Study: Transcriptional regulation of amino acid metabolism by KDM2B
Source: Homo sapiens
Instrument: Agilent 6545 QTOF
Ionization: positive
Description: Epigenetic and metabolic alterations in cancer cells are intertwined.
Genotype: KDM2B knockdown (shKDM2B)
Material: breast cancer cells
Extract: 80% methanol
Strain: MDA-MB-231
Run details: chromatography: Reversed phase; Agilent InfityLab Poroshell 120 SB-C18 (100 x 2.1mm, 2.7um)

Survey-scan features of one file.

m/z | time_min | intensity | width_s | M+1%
368.388 | 16.62 | 1.4e5 | 38 | -
243.195 | 16.63 | 6.6e5 | 10 | -
209.153 | 16.63 | 5.4e5 | 10 | 13
459.414 | 16.63 | 3.7e5 | 8 | 36
198.185 | 16.63 | 3.7e5 | 10 | -
259.190 | 16.63 | 2.6e5 | 11 | -
312.326 | 16.63 | 1.7e5 | 27 | -
226.180 | 16.65 | 9.4e5 | 12 | -
531.407 | 16.65 | 4.3e5 | 31 | -
616.463 | 16.65 | 2.2e5 | 5 | 40
163.148 | 16.65 | 2.1e5 | 5 | -
191.142 | 16.65 | 1.9e5 | 9 | -
173.132 | 16.66 | 3.0e5 | 11 | -
227.200 | 16.66 | 2.5e5 | 8 | -
315.173 | 16.66 | 2.3e5 | 4 | -
211.169 | 16.66 | 2.2e5 | 18 | -
390.284 | 16.67 | 9.4e5 | 4 | -
192.979 | 16.67 | 4.9e5 | 213 | -
329.210 | 16.67 | 2.1e5 | 4 | -
193.158 | 16.67 | 1.8e5 | 13 | -
565.432 | 16.67 | 1.5e5 | 27 | -
660.488 | 16.67 | 1.4e5 | 6 | 49
219.047 | 16.68 | 4.0e5 | 299 | -
367.368 | 16.68 | 3.1e5 | 7 | -
371.101 | 16.68 | 2.5e5 | 43 | -
186.981 | 16.68 | 2.4e5 | 273 | -
374.362 | 16.68 | 2.0e5 | 3 | -
197.010 | 16.69 | 9.6e5 | 196 | -
402.375 | 16.70 | 3.1e5 | 47 | -
327.336 | 16.70 | 3.1e5 | 4 | -
131.961 | 16.70 | 2.2e5 | 85 | -
362.289 | 16.70 | 1.8e5 | 7 | -
257.247 | 16.70 | 1.4e5 | 4 | -
319.156 | 16.72 | 1.6e5 | 4 | -
307.201 | 16.72 | 1.4e5 | 39 | -
114.091 | 16.73 | 2.2e5 | 9 | -
405.299 | 16.73 | 1.5e5 | 31 | -
288.253 | 16.74 | 1.2e6 | 5 | -
253.216 | 16.74 | 9.6e5 | 5 | 19
225.221 | 16.74 | 5.6e5 | 5 | -
396.240 | 16.75 | 1.4e6 | 3 | 18
316.284 | 16.75 | 1.4e6 | 4 | -
314.268 | 16.75 | 6.9e5 | 5 | 22
564.429 | 16.75 | 4.5e5 | 30 | -
293.208 | 16.75 | 3.5e5 | 3 | -
610.183 | 16.75 | 2.1e5 | 31 | 46
239.236 | 16.75 | 2.0e5 | 6 | -
379.214 | 16.75 | 2.0e5 | 3 | -
342.299 | 16.75 | 1.9e5 | 6 | -
237.220 | 16.76 | 2.0e5 | 6 | -
350.289 | 16.76 | 1.4e5 | 6 | -
255.231 | 16.77 | 1.2e6 | 5 | 19
370.331 | 16.77 | 2.1e5 | 7 | -
273.242 | 16.77 | 1.7e5 | 4 | -
223.205 | 16.79 | 3.6e5 | 7 | 17
430.389 | 16.79 | 3.5e5 | 4 | -
317.268 | 16.79 | 3.2e5 | 6 | -
330.263 | 16.79 | 2.1e5 | 10 | -
165.988 | 16.80 | 5.1e5 | 196 | -
328.215 | 16.80 | 3.0e5 | 5 | -
162.989 | 16.81 | 1.0e6 | 148 | -
272.258 | 16.81 | 3.5e5 | 5 | -
400.377 | 16.81 | 2.6e5 | 4 | -
298.274 | 16.81 | 2.6e5 | 5 | -
399.346 | 16.81 | 1.7e5 | 21 | -
308.294 | 16.81 | 1.6e5 | 8 | -
241.227 | 16.82 | 3.0e5 | 120 | -
339.206 | 16.83 | 4.9e5 | 4 | 21
672.410 | 16.84 | 1.5e5 | 5 | 50
388.393 | 16.86 | 1.2e6 | 4 | 29
353.352 | 16.87 | 9.0e5 | 10 | 23
372.347 | 16.87 | 6.9e5 | 4 | 28
400.167 | 16.87 | 4.7e5 | 4 | 21
428.198 | 16.87 | 3.1e5 | 4 | -
716.437 | 16.87 | 2.0e5 | 8 | 46
463.130 | 16.87 | 1.6e5 | 5 | -
760.463 | 16.87 | 1.6e5 | 7 | -
456.230 | 16.87 | 1.5e5 | 4 | -
383.140 | 16.88 | 1.3e6 | 4 | 21
281.258 | 16.88 | 1.2e6 | 9 | 18
480.157 | 16.88 | 2.6e5 | 5 | 37
395.399 | 16.89 | 2.0e5 | 14 | -
227.211 | 16.89 | 1.7e5 | 97 | -
288.195 | 16.90 | 2.1e5 | 5 | -
261.242 | 16.90 | 2.0e5 | 4 | -
278.269 | 16.90 | 1.8e5 | 4 | -
416.390 | 16.91 | 4.0e5 | 51 | 30
173.029 | 16.91 | 1.5e5 | 8 | -
494.324 | 16.91 | 1.4e5 | 7 | -
381.383 | 16.93 | 3.1e5 | 13 | 27
229.235 | 16.94 | 3.8e5 | 3 | -
414.357 | 16.94 | 1.7e5 | 14 | -
322.295 | 16.94 | 1.6e5 | 3 | -
443.370 | 16.95 | 1.8e5 | 3 | -
403.127 | 16.95 | 1.5e5 | 41 | -
326.268 | 16.96 | 6.0e5 | 6 | 22
114.055 | 16.96 | 1.9e5 | 6 | -
174.988 | 16.96 | 1.8e5 | 20 | -
321.239 | 16.97 | 6.7e5 | 6 | -
253.252 | 16.97 | 3.2e5 | 3 | 26
